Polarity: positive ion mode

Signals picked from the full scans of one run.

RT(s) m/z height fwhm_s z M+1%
831 473.359 1.5e1 5 - -
832 280.272 2.2e1 6 - -
832 141.965 5.8e1 4 - -
833 137.969 1.7e1 8 - -
833 154.974 2.3e1 3 - -
833 438.388 1.7e1 4 - -
833 435.258 1.6e1 4 - -
834 142.992 2.1e1 16 - -
834 263.241 2.1e1 8 - -
834 394.353 1.4e1 3 - -
834 429.325 2.7e1 5 - -
835 158.968 3.0e1 14 - -
835 182.972 6.3e1 18 - -
836 417.249 4.6e1 5 - -
836 115.969 3.1e1 17 - -
837 142.998 2.2e1 3 - -
837 145.956 1.7e1 3 - -
838 143.964 5.6e1 46 - -
839 223.996 3.8e1 14 - -
839 243.891 3.4e1 14 - -
839 165.990 2.5e1 6 - -
839 245.885 1.6e1 7 - -
840 141.963 4.6e1 6 - -
840 600.426 6.4e1 6 - -
840 101.010 1.4e1 10 - -
841 617.426 6.5e1 5 - -
841 633.419 4.9e1 6 - -
841 615.417 4.9e1 9 - -
841 616.417 4.5e1 5 - -
842 417.255 3.6e1 5 - -
842 181.125 1.9e1 3 - -
842 112.520 3.8e1 16 - -
843 284.917 2.0e1 9 - -
844 113.968 3.9e1 22 - -
844 144.985 1.9e1 8 - -
844 355.293 4.2e1 3 - -
844 165.993 3.0e1 8 - -
845 264.252 1.7e1 6 - -
846 154.972 2.7e1 6 - -
846 355.288 4.9e1 3 - -
846 223.991 3.7e1 9 - -
847 112.520 3.3e1 22 - -
848 141.989 2.7e1 3 - -
848 435.268 2.0e1 6 - -
848 616.432 2.9e1 6 - -
848 634.418 1.5e1 4 - -
849 352.326 5.9e1 6 - -
849 452.397 1.9e1 3 - -
850 600.429 6.3e1 6 - -
850 158.966 2.8e1 13 - -
850 165.990 1.8e1 6 - -
850 137.966 1.8e1 6 - -
850 334.156 2.5e1 5 - -
850 100.013 2.2e1 39 - -
850 443.336 1.5e1 6 - -
851 1045.618 6.4e1 5 1 55
851 332.152 4.2e1 6 - -
851 223.991 3.5e1 10 - -
851 243.218 1.6e1 5 - -
851 433.092 1.5e1 7 - -
852 619.432 1.8e1 8 - -
852 614.464 1.8e1 6 - -
852 399.319 1.7e1 8 - -
852 145.965 1.7e1 4 - -
852 313.915 1.7e1 6 - -
853 241.895 2.7e1 5 - -
853 417.255 3.5e1 5 - -
853 831.306 2.4e1 4 - -
853 868.316 2.0e1 8 - -
853 833.305 1.6e1 6 - -
853 552.424 1.6e1 5 - -
854 627.358 4.8e1 5 - -
854 273.089 4.5e1 7 - -
854 736.456 4.2e1 8 - -
854 1093.654 2.5e1 6 2 148
854 668.406 1.9e1 4 - -
854 849.308 1.7e1 4 - -
854 725.407 1.7e1 6 - -
854 847.317 1.5e1 7 - -
854 749.431 6.7e1 4 1 58
854 269.094 5.6e1 8 - -
854 1443.939 4.8e1 3 - -
854 667.393 4.5e1 3 - -
854 707.407 4.5e1 4 1 41
854 513.400 3.3e1 7 - -
854 489.357 2.4e1 5 - -
854 720.445 2.3e1 4 - -
854 587.358 2.0e1 5 - -
854 253.187 1.9e1 6 - -
854 767.894 1.9e1 5 - -
854 870.317 1.4e1 5 - -
854 805.387 1.4e1 4 - -
855 353.273 4.8e1 6 - -
855 1096.659 4.7e1 3 - -
855 867.331 3.7e1 5 - -
855 760.391 3.1e1 7 - -
855 425.299 2.9e1 6 - -
855 333.160 2.6e1 6 - -
855 770.400 2.6e1 5 - -
855 852.387 1.9e1 4 - -
